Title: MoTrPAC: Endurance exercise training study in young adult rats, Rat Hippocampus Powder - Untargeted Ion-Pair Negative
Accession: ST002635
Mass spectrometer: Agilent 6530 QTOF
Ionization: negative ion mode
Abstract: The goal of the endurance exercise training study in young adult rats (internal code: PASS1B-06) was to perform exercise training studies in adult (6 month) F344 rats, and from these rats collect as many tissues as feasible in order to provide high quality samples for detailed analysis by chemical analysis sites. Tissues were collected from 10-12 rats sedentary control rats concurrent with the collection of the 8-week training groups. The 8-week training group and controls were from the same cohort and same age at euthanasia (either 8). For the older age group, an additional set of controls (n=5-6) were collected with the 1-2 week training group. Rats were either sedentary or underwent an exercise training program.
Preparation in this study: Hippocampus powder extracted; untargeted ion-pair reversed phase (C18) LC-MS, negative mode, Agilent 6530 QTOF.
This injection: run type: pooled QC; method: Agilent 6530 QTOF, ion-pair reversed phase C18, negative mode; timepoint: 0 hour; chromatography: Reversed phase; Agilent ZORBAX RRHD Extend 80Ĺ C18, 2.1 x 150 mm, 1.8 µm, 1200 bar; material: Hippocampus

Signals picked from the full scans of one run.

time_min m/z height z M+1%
14.66 824.556 2.6e3 1 71
14.66 560.152 2.0e3 - -
14.66 754.522 2.0e3 - -
14.66 632.281 2.0e3 - -
14.66 143.992 2.0e3 - -
14.66 323.169 1.9e3 - -
14.66 557.177 1.8e3 - -
14.66 401.898 1.7e3 - -
14.66 907.015 1.6e3 - -
14.66 1172.041 1.5e3 - -
14.66 1058.030 1.5e3 - -
14.66 1190.046 1.5e3 - -
14.66 1020.027 1.4e3 - -
14.66 565.331 1.4e3 - -
14.66 1168.045 1.3e3 - -
14.66 574.308 1.3e3 - -
14.66 1038.022 1.3e3 - -
14.67 557.427 5.3e3 - -
14.67 506.204 5.1e3 - -
14.67 353.201 4.8e3 - -
14.67 990.991 4.0e3 - -
14.67 1160.942 3.2e3 - -
14.67 554.453 1.8e3 - -
14.67 992.013 1.8e3 - -
14.67 1108.030 1.5e3 - -
14.67 1148.043 1.5e3 - -
14.67 1046.032 1.4e3 - -
14.67 1134.035 1.4e3 - -
14.67 902.425 1.3e3 - -
14.67 1096.035 1.3e3 - -
14.67 1116.038 1.3e3 - -
14.67 1074.032 1.3e3 - -
14.69 734.410 3.7e3 - -
14.69 475.174 3.6e3 - -
14.69 478.149 2.8e3 - -
14.69 741.808 2.1e3 - -
14.69 390.000 1.9e3 - -
14.69 231.943 1.8e3 - -
14.69 132.924 1.5e3 - -
14.69 1052.027 1.4e3 - -
14.71 389.309 5.2e3 - -
14.71 397.227 4.0e3 - -
14.71 728.267 2.4e3 - -
14.71 199.169 2.3e3 - -
14.71 725.292 2.0e3 - -
14.71 316.921 1.7e3 - -
14.71 551.322 1.7e3 - -
14.71 1123.404 1.7e3 - -
14.72 63.992 1.8e3 - -
14.72 1004.012 1.3e3 - -
14.72 1120.023 1.3e3 - -
14.74 953.447 4.6e3 1 50
14.74 931.466 3.4e3 1 56
14.74 1038.423 3.3e3 1 34
14.74 529.294 2.0e3 - -
14.74 441.253 2.0e3 - -
14.74 586.329 1.7e3 - -
14.74 305.023 1.6e3 - -
14.74 472.338 1.2e3 - -
14.76 1188.562 5.4e3 1 66
14.76 783.294 5.1e3 - -
14.76 1044.178 4.8e3 - -
14.76 786.270 4.1e3 1 48
14.76 1129.153 3.9e3 1 35
14.76 868.273 3.0e3 - -
14.76 485.279 2.4e3 - -
14.76 667.624 2.4e3 - -
14.76 526.316 2.2e3 - -
14.76 390.312 1.8e3 - -
14.76 491.324 1.8e3 - -
14.76 1100.110 1.7e3 - -
14.76 880.444 1.7e3 - -
14.76 727.642 1.6e3 - -
14.76 528.473 1.4e3 - -
14.76 865.300 1.3e3 - -
14.77 672.253 2.9e3 - -
14.77 1015.136 2.0e3 - -
14.77 495.326 1.7e3 - -
14.77 1185.085 1.6e3 - -
14.77 573.322 1.5e3 - -
14.77 945.475 1.4e3 - -
14.77 1181.504 1.4e3 - -
14.77 787.613 1.4e3 - -
14.77 538.337 1.3e3 - -
14.79 760.205 5.6e3 1 33
14.79 522.303 4.4e3 1 49
14.79 845.182 3.7e3 1 32
14.79 637.277 3.2e3 - -
14.79 1137.541 2.6e3 1 65
14.79 930.159 2.2e3 - -
14.79 967.462 1.7e3 - -
14.79 725.227 1.6e3 - -
14.79 595.291 1.4e3 - -
14.81 640.250 6.0e3 1 38
14.81 496.312 4.7e3 - -
14.81 253.217 3.8e3 - -
14.81 570.330 3.1e3 - -
14.81 894.460 2.6e3 1 57
14.81 916.442 2.4e3 1 68
14.81 881.459 1.8e3 - -
14.81 655.305 1.7e3 - -
14.81 785.497 1.6e3 1 59
14.81 668.627 1.6e3 - -
14.81 558.292 1.4e3 - -
14.81 1023.400 1.4e3 - -
14.82 557.426 4.7e3 1 44
14.82 730.620 3.2e3 1 68
14.82 822.612 2.2e3 1 51
14.82 629.247 1.7e3 - -
14.82 554.455 1.7e3 - -
14.82 561.358 1.6e3 - -
14.82 323.187 1.5e3 - -
14.82 857.461 1.2e3 - -
14.84 626.346 6.1e3 1 40
14.84 606.280 4.8e3 1 42
14.84 616.251 4.3e3 - -
14.84 850.468 4.2e3 1 50
14.84 872.451 2.5e3 1 57
14.84 843.312 2.4e3 1 42
14.84 1005.004 2.2e3 - -
14.84 695.238 2.2e3 - -
14.84 378.157 2.1e3 - -
14.84 493.338 2.1e3 - -
14.84 666.096 1.8e3 1 42
14.84 928.290 1.6e3 1 61
14.84 852.584 1.6e3 - -
14.84 571.194 1.6e3 - -
14.84 574.167 1.6e3 - -
14.84 551.031 1.5e3 - -
14.84 388.181 1.5e3 - -
14.84 542.307 1.5e3 - -
14.84 592.253 1.5e3 - -
14.84 552.274 1.5e3 - -
14.84 691.259 1.4e3 - -
14.84 669.296 1.4e3 - -
14.84 402.297 1.4e3 - -
14.84 957.429 1.4e3 - -
14.84 1013.268 1.3e3 - -
14.84 892.515 1.3e3 1 77
14.86 658.418 4.8e3 1 44
14.86 557.384 4.6e3 - -
14.86 651.376 4.6e3 1 32
14.86 673.357 3.3e3 1 54
14.86 489.190 3.3e3 1 28
14.86 920.027 3.0e3 - -
14.86 112.986 2.3e3 - -
14.86 721.411 2.3e3 - -
14.86 1089.991 2.3e3 - -
14.86 758.336 1.9e3 1 49
14.86 450.262 1.8e3 - -
14.86 469.029 1.8e3 - -
14.86 684.351 1.7e3 - -
14.86 818.500 1.7e3 - -
14.86 468.280 1.5e3 - -
14.86 618.299 1.4e3 - -
14.86 307.194 1.4e3 - -
14.86 1098.244 1.4e3 - -
14.86 577.143 1.3e3 - -
14.87 571.289 5.0e3 - -
14.87 868.519 4.7e3 - -
14.87 130.944 4.2e3 - -
14.87 582.281 3.5e3 - -
14.87 494.332 3.3e3 - -
14.87 690.300 3.3e3 - -
14.87 492.165 2.8e3 - -
14.87 387.026 2.6e3 - -
14.87 826.469 2.6e3 - -
14.87 670.234 2.4e3 - -
14.87 687.325 1.9e3 - -
14.87 755.211 1.9e3 - -
14.87 953.492 1.6e3 - -
14.87 399.323 1.4e3 - -
14.89 495.300 1.9e3 - -
14.92 864.124 4.8e3 1 30
14.92 496.276 4.4e3 - -
14.92 411.135 3.9e3 - -
14.92 957.359 3.0e3 - -
14.92 143.981 2.4e3 - -
14.92 435.179 2.3e3 - -
14.92 471.969 2.2e3 - -
14.92 141.007 2.2e3 - -
14.92 112.977 1.6e3 - -
14.92 1127.299 1.5e3 - -
14.92 571.810 1.5e3 - -
14.92 491.286 1.4e3 - -
14.94 1049.484 5.9e3 1 69
14.94 872.387 5.1e3 1 60
14.94 1091.529 5.0e3 1 69
14.94 688.235 5.0e3 1 39
14.94 1071.464 4.4e3 1 66
14.94 892.450 4.4e3 1 65
14.94 691.208 4.0e3 1 54
14.94 949.096 3.5e3 1 40
14.94 1034.066 2.8e3 1 40
14.94 303.211 2.6e3 - -
14.94 1156.437 2.4e3 1 62
14.94 1176.501 2.4e3 - -
14.94 386.997 2.3e3 - -
14.94 1119.036 2.2e3 - -
14.94 980.947 2.2e3 - -
14.94 810.537 2.0e3 - -
14.94 799.215 1.8e3 - -
14.94 493.303 1.8e3 - -
14.94 506.311 1.7e3 - -
14.94 475.293 1.7e3 - -
14.94 484.241 1.6e3 - -
14.94 621.258 1.3e3 - -
14.94 836.392 1.3e3 - -
14.96 714.246 4.5e3 1 36
14.96 711.272 3.3e3 1 50
14.96 708.298 3.1e3 - -
14.96 773.205 2.1e3 1 31
14.96 826.406 1.7e3 - -
14.96 776.179 1.6e3 - -
14.96 594.260 1.5e3 - -
14.96 646.276 1.4e3 - -
14.96 553.966 1.2e3 - -
15.01 691.301 3.5e3 - -
15.01 685.354 3.0e3 - -
15.01 653.291 2.6e3 - -
15.01 766.355 2.4e3 1 42
15.01 741.242 2.2e3 - -
15.01 772.303 2.2e3 - -
15.01 1115.190 2.2e3 - -
15.01 528.310 1.6e3 - -
15.01 925.166 1.6e3 - -
15.01 378.242 1.4e3 - -
15.02 570.287 4.8e3 - -
15.02 1030.208 2.8e3 1 48
15.02 493.339 2.8e3 - -
15.02 570.328 2.4e3 - -
15.02 621.306 1.9e3 - -
15.02 946.233 1.7e3 - -
15.02 677.402 1.6e3 - -
15.04 496.313 4.3e3 - -
15.04 882.533 2.9e3 1 51
15.04 491.324 1.6e3 - -
15.04 543.311 1.6e3 - -
15.04 447.216 1.5e3 - -
15.04 542.304 1.4e3 - -
15.04 1019.607 1.3e3 - -
15.04 477.954 1.3e3 - -
15.06 337.206 4.4e3 - -
15.06 509.155 3.7e3 1 39
15.06 666.300 3.5e3 - -
15.06 421.204 3.1e3 - -
15.06 476.280 3.0e3 - -
15.06 660.351 2.6e3 - -
15.06 836.256 2.4e3 - -
15.06 751.277 2.0e3 1 44
15.06 349.206 2.0e3 - -
15.06 558.294 1.9e3 - -
15.06 1124.649 1.8e3 - -
15.06 758.421 1.8e3 - -
15.06 849.066 1.8e3 - -
15.06 921.233 1.8e3 - -
15.06 858.531 1.4e3 - -
15.07 594.133 3.7e3 - -
15.07 679.111 3.2e3 1 28
15.07 496.269 2.9e3 - -
15.07 996.742 2.7e3 - -
15.07 663.325 2.6e3 - -
15.07 679.308 2.5e3 - -
15.07 764.088 2.3e3 - -
15.07 608.352 2.1e3 - -
15.07 1104.001 1.3e3 - -
15.07 519.365 1.2e3 - -
15.09 568.256 3.8e3 - -
15.09 307.195 2.8e3 - -
15.09 767.261 2.2e3 - -
15.09 653.231 2.2e3 - -
15.09 975.498 2.1e3 - -
15.09 494.330 2.1e3 - -
15.09 671.354 1.8e3 1 55
15.09 594.342 1.5e3 - -
15.09 526.458 1.5e3 - -
15.09 1019.018 1.5e3 - -
15.09 251.202 1.4e3 - -
15.09 934.045 1.4e3 - -
15.09 852.238 1.4e3 - -
15.11 405.261 5.2e3 1 38
15.11 342.265 3.7e3 1 27
15.11 741.809 3.6e3 - -
15.11 647.321 3.6e3 - -
15.11 826.786 2.9e3 - -
15.11 571.855 2.8e3 - -
15.11 711.383 2.5e3 1 58
15.11 565.277 2.5e3 - -
15.11 708.409 2.2e3 1 48
15.11 1166.695 1.9e3 - -
15.11 822.613 1.7e3 1 67
15.11 797.420 1.6e3 1 61
15.11 475.329 1.6e3 - -
15.11 316.921 1.2e3 - -
15.12 486.876 2.4e3 - -
15.12 694.391 2.0e3 - -
15.12 631.336 2.0e3 - -
15.12 497.315 1.8e3 - -
15.12 585.458 1.3e3 - -
15.14 607.262 5.6e3 1 25
15.14 452.279 5.5e3 - -
15.14 573.422 3.0e3 - -
15.14 1067.186 2.7e3 - -
15.14 727.380 1.9e3 - -
15.14 508.223 1.9e3 1 50
15.14 595.995 1.6e3 - -
15.14 569.322 1.6e3 - -
15.14 632.345 1.5e3 - -
15.14 396.147 1.5e3 - -
15.14 799.196 1.2e3 - -
15.16 388.253 4.9e3 - -
15.16 982.209 3.4e3 - -
15.16 834.533 2.7e3 1 47
15.16 629.244 2.4e3 1 40
15.16 714.220 1.8e3 - -
15.16 1053.657 1.7e3 - -
15.16 724.306 1.7e3 - -
15.16 934.177 1.7e3 - -
15.16 1137.630 1.6e3 - -
15.17 381.232 5.0e3 1 18
15.17 679.247 4.8e3 1 37
15.17 741.395 2.8e3 - -
15.17 646.371 2.6e3 1 32
15.17 849.202 2.5e3 - -
15.17 1004.620 2.5e3 1 48
15.17 673.296 2.2e3 1 40
15.17 566.349 2.1e3 - -
15.17 457.401 2.0e3 - -
15.17 1019.155 1.6e3 - -
15.17 593.308 1.4e3 - -
15.17 63.993 1.2e3 - -
15.19 743.411 3.7e3 1 39
15.19 764.225 3.2e3 1 28
15.19 911.764 3.0e3 - -
15.19 676.272 1.9e3 - -
15.19 657.278 1.8e3 1 53
15.19 729.395 1.7e3 - -
15.19 1104.135 1.3e3 - -
15.19 1189.109 1.3e3 - -
15.19 367.232 1.2e3 - -
15.19 369.220 1.2e3 - -
15.21 656.831 3.1e3 - -
15.21 432.218 2.8e3 - -
15.21 502.295 2.1e3 - -
15.21 431.280 2.0e3 - -
15.21 727.644 1.8e3 1 58
15.21 549.321 1.7e3 - -
15.21 740.433 1.6e3 - -
15.21 779.411 1.6e3 - -
15.21 737.398 1.5e3 1 75
15.21 368.280 1.5e3 - -
15.21 734.424 1.4e3 1 74
15.21 659.352 1.3e3 - -
15.22 383.221 4.1e3 1 31
15.22 924.371 3.2e3 1 51
15.22 607.336 2.8e3 1 40
15.22 425.259 2.5e3 - -
15.22 1081.718 2.3e3 - -
15.22 611.274 1.8e3 - -
15.22 713.355 1.4e3 - -
15.22 776.432 1.3e3 - -
15.24 546.305 6.2e3 1 38
15.24 386.195 4.4e3 - -
15.24 801.236 3.5e3 - -
15.24 716.258 3.5e3 - -
15.24 753.292 3.3e3 1 38
15.24 527.335 3.2e3 - -
15.24 458.349 3.0e3 1 35
15.24 543.326 2.9e3 - -
15.24 469.285 2.6e3 - -
15.24 838.271 2.3e3 - -
15.24 886.215 1.9e3 - -
15.24 461.320 1.9e3 - -
15.24 733.227 1.8e3 - -
15.24 465.224 1.7e3 - -
15.24 1008.224 1.6e3 - -
15.24 401.899 1.5e3 - -
15.24 760.425 1.3e3 - -
15.24 561.357 1.3e3 - -
15.26 563.273 4.9e3 1 39
15.26 670.393 4.8e3 1 39
15.26 668.315 4.6e3 - -
15.26 481.331 4.2e3 1 33
15.26 560.299 4.0e3 - -
15.26 568.323 3.3e3 - -
15.26 604.364 2.4e3 1 55
15.26 723.384 1.8e3 - -
15.26 231.943 1.8e3 - -
15.26 822.606 1.7e3 - -
15.26 566.502 1.6e3 - -
15.26 724.388 1.6e3 - -
15.26 398.328 1.5e3 - -
15.26 161.093 1.3e3 - -
15.27 983.994 5.2e3 - -
15.27 684.410 5.1e3 1 46
15.27 665.341 3.2e3 - -
15.27 796.551 2.7e3 1 43
15.27 622.235 1.9e3 - -
15.27 526.202 1.9e3 - -
15.27 1019.650 1.9e3 1 59
